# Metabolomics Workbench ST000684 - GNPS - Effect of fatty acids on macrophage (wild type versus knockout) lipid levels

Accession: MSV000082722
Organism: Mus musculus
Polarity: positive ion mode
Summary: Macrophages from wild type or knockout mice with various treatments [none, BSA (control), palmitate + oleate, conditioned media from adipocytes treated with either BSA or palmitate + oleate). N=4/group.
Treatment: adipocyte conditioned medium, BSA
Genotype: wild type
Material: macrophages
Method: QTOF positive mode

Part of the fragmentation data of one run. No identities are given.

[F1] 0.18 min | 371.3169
tall [>30%]: 59.062
short [<10%]: 268.972, 129.053, 166.949, 241.177, 354.369, 111.041, 259.185, 244.935, 147.063, 355.102, 353.322, 268.270, 88.113, 355.208, 308.960

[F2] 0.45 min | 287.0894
tall [>30%]: 287.090
medium [10-30%]: 59.063, 214.088, 270.177, 269.211, 242.960, 252.172, 270.142, 251.203, 88.112
short [<10%]: 252.196, 245.145, 144.923, 123.115, 270.218, 269.143, 269.170, 270.264, 196.072, 204.969, 251.161, 128.951, 237.151, 227.071, 185.123, 177.097, 227.146, 78.956, 161.100, 160.045, 255.114, 195.134, 270.290, 205.085, 241.156, 237.101

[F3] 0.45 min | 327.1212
tall [>30%]: 271.199, 310.230, 98.985, 152.059, 174.991, 251.001, 309.253, 153.071, 310.185, 253.104, 295.154, 215.025, 245.105, 215.037, 309.116, 59.062, 185.095, 245.115, 309.205, 88.113, 237.140, 123.116, 171.113, 267.136, 235.089
medium [10-30%]: 181.085, 229.092, 310.210, 295.193, 168.057, 291.233, 239.121, 277.201, 197.076, 225.112, 233.041

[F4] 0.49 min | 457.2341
tall [>30%]: 457.233, 71.061
short [<10%]: 440.274, 440.238, 422.302, 412.187, 398.232, 398.251, 59.061, 338.161, 439.314, 293.169, 69.045, 71.084, 440.305, 198.988, 180.979, 294.173

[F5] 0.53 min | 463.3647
tall [>30%]: 463.364, 88.113
medium [10-30%]: 376.260

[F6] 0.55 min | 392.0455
tall [>30%]: 375.247, 376.258, 149.022
medium [10-30%]: 374.261, 150.027, 357.225, 311.223
short [<10%]: 293.174, 279.166, 292.204, 275.165, 165.096, 357.197, 343.242, 308.196, 88.114, 167.033, 375.203, 133.097, 169.126, 113.062, 310.229, 280.164, 250.173, 233.113, 377.255, 351.140, 328.830, 325.236, 180.102, 292.167, 271.938, 271.950, 139.036, 135.112, 117.067

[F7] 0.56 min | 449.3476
tall [>30%]: 449.350
medium [10-30%]: 74.098, 376.260

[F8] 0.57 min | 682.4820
tall [>30%]: 307.239, 682.489, 387.180
medium [10-30%]: 404.209, 398.242
short [<10%]: 409.166, 234.150, 438.204, 410.167, 105.070, 437.195, 267.121

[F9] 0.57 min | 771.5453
tall [>30%]: 377.264, 378.267, 771.548, 395.292, 394.290, 376.260, 379.270, 393.284, 754.520
medium [10-30%]: 396.295

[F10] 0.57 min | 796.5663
tall [>30%]: 421.319, 410.166, 409.164, 376.262
medium [10-30%]: 796.569

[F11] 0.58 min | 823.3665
tall [>30%]: 437.195, 823.369
medium [10-30%]: 409.164

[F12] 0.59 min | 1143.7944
tall [>30%]: 393.287, 768.540, 376.260, 751.516
medium [10-30%]: 1143.794

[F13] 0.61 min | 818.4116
tall [>30%]: 415.211, 432.237, 818.411
medium [10-30%]: 387.180, 404.206
short [<10%]: 119.086, 281.137, 135.080

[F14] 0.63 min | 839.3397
tall [>30%]: 464.368, 463.364
medium [10-30%]: 453.167
short [<10%]: 425.136, 839.343, 88.113

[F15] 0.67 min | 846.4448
tall [>30%]: 415.211, 432.237, 846.443
short [<10%]: 119.086, 281.139, 135.081

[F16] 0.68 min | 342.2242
tall [>30%]: 301.142, 325.201, 279.198, 293.176, 275.162
medium [10-30%]: 307.229, 247.169, 191.108, 229.160
short [<10%]: 149.094, 88.113, 230.241, 289.217, 307.194, 325.231, 219.100, 253.214, 237.109, 165.087, 201.167, 325.167, 175.121, 279.222, 257.157, 163.116, 121.105, 265.180, 133.097, 201.097, 231.176, 307.154, 240.989, 289.200, 223.097, 223.139, 325.140

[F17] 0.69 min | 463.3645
tall [>30%]: 463.364, 88.113
medium [10-30%]: 376.259

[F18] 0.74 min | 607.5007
tall [>30%]: 607.505, 231.250, 230.247
medium [10-30%]: 232.255
short [<10%]: 337.109, 547.302

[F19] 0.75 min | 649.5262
tall [>30%]: 274.274, 649.526
medium [10-30%]: 632.399
short [<10%]: 230.249, 212.237, 337.104, 467.317, 231.250

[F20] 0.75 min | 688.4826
tall [>30%]: 274.275
medium [10-30%]: 230.249
short [<10%]: 503.304, 212.234, 653.466

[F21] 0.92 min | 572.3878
tall [>30%]: 230.248
short [<10%]: 294.205, 279.160, 221.117, 555.405, 149.023, 274.272, 513.220, 554.293, 277.176

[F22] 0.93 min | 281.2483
tall [>30%]: 151.027, 150.027, 149.022
medium [10-30%]: 281.247, 207.092
short [<10%]: 206.091, 121.027, 122.031, 123.034, 263.246, 253.255, 245.227, 180.069, 205.083, 123.115, 93.035, 239.154

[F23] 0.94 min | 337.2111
tall [>30%]: 59.063
short [<10%]: 319.274, 279.099, 216.946, 319.216, 201.043, 296.203, 277.168, 241.211

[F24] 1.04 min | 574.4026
tall [>30%]: 296.256
medium [10-30%]: 279.160, 574.408
short [<10%]: 149.022, 274.276, 301.140, 205.085, 275.277

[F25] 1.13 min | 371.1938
tall [>30%]: 371.196, 59.063
medium [10-30%]: 275.276
short [<10%]: 268.264, 353.268, 129.053, 274.269, 289.161, 354.303, 312.209, 336.270, 354.266, 335.298, 111.044, 354.222

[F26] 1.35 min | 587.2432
tall [>30%]: 587.246
medium [10-30%]: 59.063
short [<10%]: 570.406, 570.451, 390.245, 390.227, 481.125, 391.248, 274.272, 309.214, 569.341, 308.215, 552.508, 543.168, 527.198, 527.220, 570.299, 552.390, 309.255, 307.191, 367.218

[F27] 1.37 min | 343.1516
tall [>30%]: 302.145, 163.075
medium [10-30%]: 256.262, 326.278, 301.149, 308.280, 293.252, 59.063
short [<10%]: 308.266, 301.134, 256.161, 325.275, 105.034, 282.944, 311.209, 343.151, 83.087, 325.305, 181.083, 283.254, 256.175, 89.116, 88.115, 109.103, 326.254, 325.220, 325.321, 293.192, 123.119

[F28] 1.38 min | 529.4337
tall [>30%]: 388.293, 529.435
short [<10%]: 59.063, 340.294, 389.261, 387.296, 512.305, 520.863, 387.278, 389.278, 527.766, 432.244, 411.132, 411.099

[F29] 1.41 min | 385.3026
tall [>30%]: 385.297, 59.063, 368.392, 267.164
medium [10-30%]: 350.318, 368.346, 88.109
short [<10%]: 324.948, 369.128, 367.293, 350.269, 325.213, 368.284, 367.285, 303.158, 133.973, 95.082, 340.253, 326.184, 324.997, 301.135, 280.988, 217.168, 349.306, 332.291, 191.182

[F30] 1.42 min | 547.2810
tall [>30%]: 547.282, 530.378
medium [10-30%]: 59.062, 530.275, 383.145
short [<10%]: 184.072, 291.237, 133.085, 280.171, 529.349, 530.186, 404.228, 177.116, 530.420, 529.381, 247.211, 119.083, 485.129, 403.235, 89.058, 273.225, 530.208, 165.089, 452.143, 178.112, 292.226, 292.247, 248.211, 425.153, 390.237, 298.166, 122.066, 256.960

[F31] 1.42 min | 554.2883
tall [>30%]: 413.269, 554.288
short [<10%]: 496.328, 496.351, 519.400, 184.078, 411.952, 104.107, 205.086

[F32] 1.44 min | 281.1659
tall [>30%]: 151.028, 150.026, 149.023, 281.167
medium [10-30%]: 207.092
short [<10%]: 206.089, 122.030, 205.087, 123.034, 121.027, 84.083

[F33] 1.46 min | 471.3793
tall [>30%]: 59.063, 349.193, 453.294, 173.130, 411.176, 454.217, 244.181, 227.155
medium [10-30%]: 113.064, 163.145, 453.342, 413.315, 411.112, 192.146, 113.055, 228.195, 95.083, 209.182, 454.360, 436.382, 107.083, 181.165, 174.142, 351.183, 209.172, 277.206
short [<10%]: 88.119, 175.152, 135.113, 411.303, 81.071, 209.149

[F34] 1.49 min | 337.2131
tall [>30%]: 59.063, 337.212
short [<10%]: 279.095, 254.154

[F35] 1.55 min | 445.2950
tall [>30%]: 301.217, 445.295
medium [10-30%]: 319.225
short [<10%]: 59.063, 319.242, 149.136, 427.338, 191.107, 185.124, 428.349, 205.189, 205.202, 149.128, 341.011, 127.072, 301.152, 427.314, 410.345

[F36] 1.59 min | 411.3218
tall [>30%]: 293.181, 59.062
medium [10-30%]: 351.221, 352.212, 393.329, 393.302, 393.291
short [<10%]: 375.273, 351.128, 394.250, 369.122, 347.290, 324.181, 310.165, 225.124, 393.259, 383.295, 379.275, 353.221, 351.189, 123.081, 352.234, 333.320, 147.080, 393.214, 123.076

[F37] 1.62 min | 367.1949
tall [>30%]: 367.192, 88.113
medium [10-30%]: 89.115
short [<10%]: 301.135, 219.064, 191.038, 322.318, 59.062, 322.297, 279.168, 308.148, 349.263, 147.052, 88.076, 301.148, 119.019, 279.084, 349.311, 152.011, 151.003, 335.255, 308.164, 97.967, 131.014, 349.281, 225.097, 139.008

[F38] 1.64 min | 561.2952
tall [>30%]: 561.298
medium [10-30%]: 283.222
short [<10%]: 59.061, 301.146, 544.397, 373.209, 544.377, 501.157, 437.192, 283.242, 133.081, 480.379, 299.198, 282.303, 60.065, 117.099

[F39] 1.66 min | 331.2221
tall [>30%]: 331.223, 314.148
medium [10-30%]: 149.024, 91.055, 150.026
short [<10%]: 206.090, 92.060, 59.062, 313.282, 205.093, 205.081, 98.986, 314.286, 252.994, 240.083, 313.160, 315.198, 176.988, 272.142, 88.111, 97.104, 313.265, 313.183, 313.225, 301.179, 296.236, 290.218, 81.066, 215.131, 210.993

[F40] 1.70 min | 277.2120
tall [>30%]: 277.208
medium [10-30%]: 235.188, 221.125
short [<10%]: 157.017, 217.046, 98.976, 260.151, 159.078, 235.959, 158.019, 59.063, 161.096, 217.063, 189.120, 159.110, 153.124, 149.090, 109.108
